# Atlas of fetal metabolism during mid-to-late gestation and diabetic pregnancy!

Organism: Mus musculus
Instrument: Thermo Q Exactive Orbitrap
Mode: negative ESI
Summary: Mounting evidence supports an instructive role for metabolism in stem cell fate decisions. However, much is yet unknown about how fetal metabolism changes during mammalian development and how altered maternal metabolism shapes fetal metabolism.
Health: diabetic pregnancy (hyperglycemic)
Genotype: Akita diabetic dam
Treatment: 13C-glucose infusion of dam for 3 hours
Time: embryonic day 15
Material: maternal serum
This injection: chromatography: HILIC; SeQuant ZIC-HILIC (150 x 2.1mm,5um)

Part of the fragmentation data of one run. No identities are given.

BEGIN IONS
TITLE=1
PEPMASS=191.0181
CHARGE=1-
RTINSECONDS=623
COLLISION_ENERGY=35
57.0330 3
85.0278 30
86.0313 3
87.0071 47
88.0104 4
111.0071 100
112.0104 11
129.0176 7
191.0176 5
END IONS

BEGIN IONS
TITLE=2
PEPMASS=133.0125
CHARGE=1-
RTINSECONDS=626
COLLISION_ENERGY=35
71.0123 39
72.0157 4
72.9916 8
88.0379 3
89.0229 6
115.0021 100
116.0055 12
133.0125 38
END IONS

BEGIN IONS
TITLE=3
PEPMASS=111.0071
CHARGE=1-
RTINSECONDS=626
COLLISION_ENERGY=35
51.3187 8
66.1161 11
66.6712 11
68.9942 100
69.0239 14
85.0279 36
END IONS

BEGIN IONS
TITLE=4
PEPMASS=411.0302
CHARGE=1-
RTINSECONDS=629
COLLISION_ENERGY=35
75.0073 9
88.0388 47
96.9584 71
114.0546 15
126.0161 6
132.0290 9
143.0815 9
154.0470 20
157.0966 47
159.1123 100
171.0766 11
185.0909 14
187.0707 17
189.0874 7
201.0865 45
203.1029 19
207.0737 5
215.0659 17
223.0693 9
225.0846 41
229.0831 8
247.0923 23
267.0465 5
269.0730 13
273.0718 72
291.0495 5
291.0822 96
313.0648 33
END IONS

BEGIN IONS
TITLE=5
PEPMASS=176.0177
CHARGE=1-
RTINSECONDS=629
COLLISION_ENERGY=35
78.9573 6
86.0314 12
87.0346 100
88.0381 71
88.0598 2
96.9585 24
113.0139 6
114.0173 13
131.0243 6
132.0280 20
157.9249 4
158.9215 4
END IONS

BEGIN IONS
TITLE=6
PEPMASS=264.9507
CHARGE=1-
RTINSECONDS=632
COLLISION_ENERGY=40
60.0447 3
78.9574 100
90.9650 3
96.9586 7
96.9683 7
101.0496 4
109.9596 3
122.9837 19
136.9628 8
148.9636 8
158.9239 10
166.9733 98
167.0396 4
176.9343 19
END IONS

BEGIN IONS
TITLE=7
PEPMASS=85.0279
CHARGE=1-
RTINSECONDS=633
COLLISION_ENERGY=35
50.8443 7
55.9642 7
56.7678 7
59.6855 8
61.8259 8
68.1592 7
85.0279 100
END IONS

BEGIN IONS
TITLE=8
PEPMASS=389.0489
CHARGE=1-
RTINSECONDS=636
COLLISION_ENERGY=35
96.9584 100
96.9834 2
159.1122 3
273.0716 3
291.0819 4
END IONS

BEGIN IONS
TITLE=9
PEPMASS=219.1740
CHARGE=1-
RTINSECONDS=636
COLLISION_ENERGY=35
96.9585 2
98.9542 1
113.0139 1
114.0171 1
219.1742 100
END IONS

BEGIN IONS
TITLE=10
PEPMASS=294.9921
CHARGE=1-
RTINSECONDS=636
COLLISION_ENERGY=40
85.0278 4
111.0071 100
112.0105 6
129.0176 3
136.9865 3
138.9859 4
154.9971 9
155.0127 3
199.0040 4
END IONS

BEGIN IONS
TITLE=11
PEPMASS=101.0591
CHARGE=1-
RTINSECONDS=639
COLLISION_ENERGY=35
56.9943 79
57.0331 9
60.9916 41
71.0125 2
73.0279 3
74.0232 2
99.0410 4
101.0591 100
END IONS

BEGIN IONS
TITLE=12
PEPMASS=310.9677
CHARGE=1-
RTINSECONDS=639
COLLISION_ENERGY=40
57.0330 2
85.0278 17
87.0071 28
96.9583 3
111.0071 100
129.0177 8
173.0076 2
191.0182 20
END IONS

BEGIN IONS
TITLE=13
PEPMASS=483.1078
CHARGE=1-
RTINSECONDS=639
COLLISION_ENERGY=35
85.0279 15
87.0072 23
88.0386 2
111.0072 100
129.0175 8
157.0967 2
159.1122 8
173.0074 6
191.0181 56
201.0869 3
273.0718 4
291.0823 8
END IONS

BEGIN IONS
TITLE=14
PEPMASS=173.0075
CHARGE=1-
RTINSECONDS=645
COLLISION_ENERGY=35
57.0331 3
67.0173 2
85.0279 97
85.0487 2
86.0312 6
111.0071 100
112.0104 9
129.0177 13
154.9458 4
END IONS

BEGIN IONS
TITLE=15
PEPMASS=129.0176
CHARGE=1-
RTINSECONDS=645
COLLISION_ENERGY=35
58.9923 66
68.9942 56
85.0279 100
86.0312 10
129.0172 6
END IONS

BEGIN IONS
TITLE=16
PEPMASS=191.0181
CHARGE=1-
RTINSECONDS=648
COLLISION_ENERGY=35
57.0331 3
85.0279 31
86.0312 3
87.0071 52
88.0105 3
111.0071 100
112.0105 13
129.0176 7
191.0183 8
END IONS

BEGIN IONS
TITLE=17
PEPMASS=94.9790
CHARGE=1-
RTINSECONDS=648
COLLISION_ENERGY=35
76.9684 100
94.9789 58
END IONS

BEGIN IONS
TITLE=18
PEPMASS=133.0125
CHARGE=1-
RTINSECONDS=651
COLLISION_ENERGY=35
71.0122 47
72.0156 3
72.9914 9
73.0278 3
87.0068 3
88.0376 2
89.0227 7
91.0210 2
115.0020 100
116.0054 13
133.0125 39
END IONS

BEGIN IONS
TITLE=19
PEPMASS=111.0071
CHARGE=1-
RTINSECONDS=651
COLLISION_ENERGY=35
67.0174 31
68.0208 3
83.0119 4
85.0276 2
111.0072 100
END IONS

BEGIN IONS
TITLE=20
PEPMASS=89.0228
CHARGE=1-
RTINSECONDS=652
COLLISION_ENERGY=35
59.0122 2
60.9916 1
71.0122 3
72.9918 1
73.0098 2
89.0228 100
END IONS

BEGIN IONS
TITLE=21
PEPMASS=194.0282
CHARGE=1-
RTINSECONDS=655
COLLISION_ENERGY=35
59.0398 6
86.0311 4
87.0071 3
87.0346 26
88.0105 22
88.0380 18
89.0139 33
90.0174 13
96.9584 7
112.0107 5
113.0139 46
114.0172 100
115.0205 6
131.0244 4
132.0276 7
158.0071 2
176.0183 3
194.0281 11
END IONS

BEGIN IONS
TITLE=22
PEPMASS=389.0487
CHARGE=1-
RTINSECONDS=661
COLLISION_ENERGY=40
75.0072 2
88.0388 9
96.9584 100
157.0966 9
159.1123 18
185.0913 2
187.0708 2
201.0864 6
215.0662 3
273.0716 7
291.0822 8
END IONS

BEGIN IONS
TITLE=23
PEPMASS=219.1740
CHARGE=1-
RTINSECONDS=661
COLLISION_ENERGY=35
219.0840 1
219.1390 2
219.1741 100
219.2195 1
219.2518 1
END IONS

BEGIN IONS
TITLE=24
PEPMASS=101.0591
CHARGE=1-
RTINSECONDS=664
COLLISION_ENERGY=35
56.9943 89
57.0331 2
60.9916 45
73.0279 2
99.0412 3
101.0592 100
END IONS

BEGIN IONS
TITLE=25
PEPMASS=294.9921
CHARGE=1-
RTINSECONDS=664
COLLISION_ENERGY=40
85.0280 3
110.9772 2
111.0071 100
112.0105 5
129.0177 5
136.9865 4
138.9861 5
154.9970 12
155.0147 5
199.0046 6
END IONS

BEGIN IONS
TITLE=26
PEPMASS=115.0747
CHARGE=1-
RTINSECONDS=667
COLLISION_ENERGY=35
59.0123 4
68.9943 5
71.0123 100
71.0485 13
99.9317 4
102.9930 4
111.9706 4
115.0750 29
END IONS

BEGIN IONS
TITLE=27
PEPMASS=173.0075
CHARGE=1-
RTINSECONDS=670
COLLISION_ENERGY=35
72.9914 3
85.0279 57
86.0312 3
90.9446 2
101.0705 5
111.0072 100
111.0800 4
112.0104 6
129.0176 11
154.9457 32
154.9579 8
173.0068 3
END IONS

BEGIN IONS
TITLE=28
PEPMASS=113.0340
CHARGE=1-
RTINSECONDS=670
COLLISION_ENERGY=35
54.0086 8
68.9134 9
68.9942 100
69.0327 9
85.0277 24
END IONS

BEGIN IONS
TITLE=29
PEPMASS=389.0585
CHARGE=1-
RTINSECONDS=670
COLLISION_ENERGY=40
75.0072 3
86.0232 2
88.0388 15
96.9584 100
114.0542 3
132.0283 3
143.0809 3
157.0966 14
159.1122 26
171.0759 2
185.0915 3
187.0708 4
189.0863 2
201.0865 9
203.1024 3
215.0659 5
247.0919 3
273.0716 11
291.0822 11
END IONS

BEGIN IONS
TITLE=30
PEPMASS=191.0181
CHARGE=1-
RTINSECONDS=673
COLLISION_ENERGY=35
57.0331 3
85.0279 30
86.0312 3
87.0071 41
88.0104 3
111.0071 100
112.0105 12
129.0177 7
173.0079 2
191.0181 6
END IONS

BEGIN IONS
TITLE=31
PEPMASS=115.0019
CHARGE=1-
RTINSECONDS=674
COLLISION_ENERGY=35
60.9916 100
68.9718 6
72.9681 42
73.0279 78
74.0475 8
99.0067 7
99.9240 9
END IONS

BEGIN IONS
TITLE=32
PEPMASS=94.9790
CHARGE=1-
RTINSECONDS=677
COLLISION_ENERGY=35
76.9684 100
94.9790 62
END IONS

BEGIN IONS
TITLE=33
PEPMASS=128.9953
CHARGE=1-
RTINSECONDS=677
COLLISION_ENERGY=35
58.9923 94
68.9942 73
85.0279 28
99.0448 2
128.9952 100
END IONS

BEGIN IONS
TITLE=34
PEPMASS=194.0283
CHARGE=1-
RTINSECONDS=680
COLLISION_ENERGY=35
59.0398 5
78.9571 3
86.0313 3
87.0073 2
87.0346 25
88.0105 22
88.0379 18
89.0139 33
90.0174 15
96.9585 7
96.9679 16
112.0106 7
113.0139 48
114.0172 100
115.0204 5
131.0249 4
132.0277 6
158.0069 2
176.0178 2
176.9269 4
194.0275 9
END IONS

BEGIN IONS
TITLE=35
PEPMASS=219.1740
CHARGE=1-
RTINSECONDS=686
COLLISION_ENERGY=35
78.9573 1
219.1742 100
END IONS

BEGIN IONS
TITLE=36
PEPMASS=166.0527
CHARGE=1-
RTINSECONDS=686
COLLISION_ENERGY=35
60.9915 1
68.9942 14
79.9557 35
80.9636 3
122.0313 1
122.9658 5
140.9765 2
166.0527 100
END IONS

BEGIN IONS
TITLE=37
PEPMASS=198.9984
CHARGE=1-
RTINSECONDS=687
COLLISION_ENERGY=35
58.9924 20
68.9942 29
78.9574 3
128.9952 100
146.9860 14
159.1125 6
180.9424 3
END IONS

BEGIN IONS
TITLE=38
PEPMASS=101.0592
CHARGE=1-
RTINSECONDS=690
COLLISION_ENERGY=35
56.9943 100
60.9916 55
73.0279 2
99.0411 4
101.0591 76
END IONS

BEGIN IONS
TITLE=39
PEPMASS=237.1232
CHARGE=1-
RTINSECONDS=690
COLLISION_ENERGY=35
78.9573 4
94.9787 2
166.0524 16
179.8189 2
193.1330 12
200.8982 2
218.9101 4
237.1233 100
END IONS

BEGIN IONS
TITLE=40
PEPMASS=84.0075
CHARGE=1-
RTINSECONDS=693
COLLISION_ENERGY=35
57.6507 88
70.5386 100
END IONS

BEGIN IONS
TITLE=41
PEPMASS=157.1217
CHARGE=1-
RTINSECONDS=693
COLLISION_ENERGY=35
78.9575 3
94.9200 3
113.0593 7
152.1412 3
157.1219 100
END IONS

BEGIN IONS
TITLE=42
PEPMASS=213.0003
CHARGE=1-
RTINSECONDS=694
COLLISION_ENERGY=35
78.9573 7
86.9684 23
87.0071 100
87.0291 2
111.0385 3
126.9996 25
150.9998 12
159.2067 2
END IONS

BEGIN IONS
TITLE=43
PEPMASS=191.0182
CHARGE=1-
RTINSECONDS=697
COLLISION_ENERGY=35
57.0330 3
85.0279 30
86.0312 3
87.0072 47
88.0105 4
110.9766 2
111.0071 100
112.0105 12
129.0175 7
191.0180 7
END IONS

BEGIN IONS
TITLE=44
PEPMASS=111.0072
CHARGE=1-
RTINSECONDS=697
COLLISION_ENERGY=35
67.0173 31
84.9467 9
111.0073 100
END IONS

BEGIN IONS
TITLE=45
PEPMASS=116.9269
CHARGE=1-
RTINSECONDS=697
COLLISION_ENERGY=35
59.0125 1
60.9916 22
72.9682 8
73.0279 8
88.1036 1
92.1082 1
99.9242 18
116.9269 100
END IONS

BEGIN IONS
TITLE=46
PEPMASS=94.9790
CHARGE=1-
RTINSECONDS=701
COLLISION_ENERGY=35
76.9684 100
94.9790 58
END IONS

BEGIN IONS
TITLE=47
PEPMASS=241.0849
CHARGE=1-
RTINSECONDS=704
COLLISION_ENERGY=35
55.9078 5
60.0350 5
104.9639 5
145.0967 100
214.9092 18
225.0242 8
END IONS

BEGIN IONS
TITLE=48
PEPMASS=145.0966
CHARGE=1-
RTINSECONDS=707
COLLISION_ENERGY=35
56.9943 2
99.0908 1
145.0966 100
END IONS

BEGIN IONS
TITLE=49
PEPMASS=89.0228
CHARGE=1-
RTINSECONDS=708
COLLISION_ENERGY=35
60.9917 1
71.0126 3
73.0100 4
89.0228 100
END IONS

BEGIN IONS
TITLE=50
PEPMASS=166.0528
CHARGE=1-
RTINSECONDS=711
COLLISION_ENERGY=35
60.9914 1
68.9942 13
79.9557 36
80.9636 4
122.0312 1
122.9657 4
140.9765 2
166.0527 100
END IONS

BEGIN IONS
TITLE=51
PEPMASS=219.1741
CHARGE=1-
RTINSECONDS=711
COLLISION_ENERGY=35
96.9583 1
219.1741 100
END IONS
